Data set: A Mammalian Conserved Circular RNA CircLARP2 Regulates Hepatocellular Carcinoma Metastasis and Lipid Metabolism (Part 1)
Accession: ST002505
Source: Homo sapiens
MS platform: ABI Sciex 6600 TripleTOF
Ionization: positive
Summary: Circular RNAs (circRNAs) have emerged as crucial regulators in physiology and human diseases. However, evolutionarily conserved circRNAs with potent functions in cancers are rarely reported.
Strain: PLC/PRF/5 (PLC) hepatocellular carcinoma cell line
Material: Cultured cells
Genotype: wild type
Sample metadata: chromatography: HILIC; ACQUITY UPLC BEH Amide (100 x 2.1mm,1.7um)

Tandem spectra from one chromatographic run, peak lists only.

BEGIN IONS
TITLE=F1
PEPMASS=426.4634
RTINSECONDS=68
60.0796 11
85.0275 100
144.1013 21
153.1195 11
184.0665 11
269.1595 11
311.2120 11
354.3210 11
354.3422 11
390.3242 21
426.4688 83
END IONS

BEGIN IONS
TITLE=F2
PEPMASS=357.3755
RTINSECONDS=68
69.0671 16
70.0680 16
88.0734 27
89.0772 16
106.0806 16
154.9996 22
261.0215 22
262.0169 22
263.0278 100
273.0953 22
275.0984 22
313.3401 22
331.3419 47
339.3447 44
END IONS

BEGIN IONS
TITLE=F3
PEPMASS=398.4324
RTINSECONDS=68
57.0653 2
60.0447 4
112.0708 2
120.0630 4
197.0753 2
212.2240 2
230.2433 2
230.2518 2
336.3202 5
357.3481 4
357.3561 2
380.3526 2
398.4337 100
END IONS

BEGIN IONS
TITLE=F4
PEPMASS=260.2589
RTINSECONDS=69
44.0484 50
56.0487 100
69.0309 50
70.0610 50
71.0465 50
72.0760 50
73.0227 50
84.0430 100
88.0734 100
90.0533 50
96.0466 50
99.0387 50
117.0428 50
130.0699 100
END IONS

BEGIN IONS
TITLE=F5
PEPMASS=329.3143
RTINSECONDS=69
45.0313 50
91.0616 25
98.9814 100
98.9884 25
211.0424 75
212.0500 25
212.2362 50
213.0579 25
222.0570 50
240.0538 25
240.0755 50
268.0586 50
269.0396 75
269.0673 50
END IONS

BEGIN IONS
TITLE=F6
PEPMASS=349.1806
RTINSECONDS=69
67.0535 100
81.0669 100
331.1475 100
END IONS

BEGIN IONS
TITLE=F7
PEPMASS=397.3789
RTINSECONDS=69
133.0614 100
397.3825 100
END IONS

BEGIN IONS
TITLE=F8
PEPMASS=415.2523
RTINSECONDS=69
45.0313 25
73.0623 25
75.0394 25
87.0438 25
89.0639 100
119.0812 100
131.0719 25
133.0890 100
312.2739 50
397.2901 25
END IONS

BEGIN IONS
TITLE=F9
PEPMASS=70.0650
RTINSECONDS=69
41.0362 100
41.0443 100
43.0525 100
68.0478 100
END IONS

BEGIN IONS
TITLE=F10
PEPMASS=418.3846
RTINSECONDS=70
88.0760 10
89.0546 10
109.0976 10
133.0808 10
175.0977 10
241.1020 10
256.2508 10
256.2643 10
274.2854 10
312.3209 40
312.3457 20
356.3551 30
400.3712 20
418.3903 100
END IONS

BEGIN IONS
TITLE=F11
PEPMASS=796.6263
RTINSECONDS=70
86.0920 50
184.0797 100
655.5735 50
737.4346 100
737.4880 100
737.4995 50
END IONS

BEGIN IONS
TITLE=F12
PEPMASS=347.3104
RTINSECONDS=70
70.0680 6
71.0820 6
88.0681 6
89.0572 6
97.0088 6
212.0969 6
212.1153 8
244.1247 8
244.1467 6
284.2986 11
285.3017 100
298.1100 6
311.2787 6
329.3112 8
END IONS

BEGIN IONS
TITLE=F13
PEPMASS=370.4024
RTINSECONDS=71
86.0920 5
87.0360 5
109.0933 5
202.2177 5
230.2519 5
271.2338 5
304.3194 9
352.3374 5
370.4019 100
END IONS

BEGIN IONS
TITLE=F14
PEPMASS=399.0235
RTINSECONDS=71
69.0694 33
89.0573 67
101.0571 33
109.0992 33
130.0860 33
159.1134 33
227.1832 33
296.2667 33
296.3054 33
310.0579 33
312.3261 33
312.3485 33
337.3287 67
374.3691 100
END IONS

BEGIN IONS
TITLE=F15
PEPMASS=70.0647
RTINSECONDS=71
41.0389 50
43.0553 100
68.0467 100
END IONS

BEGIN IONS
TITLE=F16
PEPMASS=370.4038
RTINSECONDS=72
57.0653 50
72.0808 50
81.0644 50
89.0613 100
106.0864 50
130.0956 50
133.0858 50
304.2974 100
304.3072 50
304.3243 50
352.3004 50
END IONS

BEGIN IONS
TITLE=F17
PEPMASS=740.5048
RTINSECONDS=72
184.0665 40
599.4804 40
599.5045 100
681.4822 20
681.5116 40
740.5027 100
END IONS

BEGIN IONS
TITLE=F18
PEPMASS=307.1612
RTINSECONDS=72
91.0482 10
145.1000 10
234.0931 10
236.0688 10
245.2239 10
285.2924 30
303.3078 100
END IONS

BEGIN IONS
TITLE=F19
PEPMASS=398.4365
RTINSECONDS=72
85.0975 33
284.2798 33
284.3012 67
346.3150 33
346.3307 100
380.4211 33
END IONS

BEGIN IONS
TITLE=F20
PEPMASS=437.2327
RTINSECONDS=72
398.4309 100
END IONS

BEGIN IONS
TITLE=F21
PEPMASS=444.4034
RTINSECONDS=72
382.3614 100
END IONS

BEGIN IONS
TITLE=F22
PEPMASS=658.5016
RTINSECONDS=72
89.0613 25
415.2549 25
459.2585 50
459.2825 100
658.5096 50
END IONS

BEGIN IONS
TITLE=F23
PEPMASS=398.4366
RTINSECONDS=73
81.0695 9
147.1144 5
198.0510 5
230.2391 5
256.2577 5
269.0443 5
296.1530 5
297.0896 5
309.0837 5
336.3074 5
336.3228 5
336.3409 5
398.4309 100
END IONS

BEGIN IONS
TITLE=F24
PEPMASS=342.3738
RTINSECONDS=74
43.0516 6
57.0632 6
70.0621 6
71.0880 12
72.0903 6
81.0669 6
84.0855 6
85.0975 12
87.0425 12
95.0809 6
106.0835 6
168.0905 6
286.3021 12
342.3776 100
END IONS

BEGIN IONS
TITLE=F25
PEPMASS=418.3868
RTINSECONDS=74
70.0633 3
87.0386 3
109.0977 3
133.0890 6
256.2645 3
302.3150 3
312.3211 9
356.3448 39
382.3669 3
400.2871 3
400.3715 6
400.3856 3
418.3878 100
END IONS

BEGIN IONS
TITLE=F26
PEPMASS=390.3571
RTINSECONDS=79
45.0312 3
46.0373 3
87.0438 3
89.0573 12
90.0599 3
132.1019 3
133.0841 5
134.0862 3
134.0976 3
135.0986 4
284.2844 7
284.3081 7
328.3201 40
390.3546 100
END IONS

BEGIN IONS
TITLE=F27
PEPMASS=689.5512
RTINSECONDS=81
184.0797 100
548.4948 9
671.5185 9
END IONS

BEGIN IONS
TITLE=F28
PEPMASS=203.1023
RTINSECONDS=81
44.0485 4
55.0569 4
77.0343 4
84.0302 28
99.0542 25
104.0541 5
109.0464 5
124.0638 7
127.0492 14
130.0668 87
132.0455 100
156.0688 7
157.0763 14
158.0535 7
END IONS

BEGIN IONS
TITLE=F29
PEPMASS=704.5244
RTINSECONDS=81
184.0704 100
185.0726 10
END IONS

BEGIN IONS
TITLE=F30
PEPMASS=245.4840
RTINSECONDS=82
41.0398 33
44.0466 33
58.0654 67
67.0535 67
70.0657 67
80.0580 67
81.0670 67
83.0860 67
87.0452 67
130.0524 67
130.0652 67
131.0640 100
132.0423 67
200.0793 67
END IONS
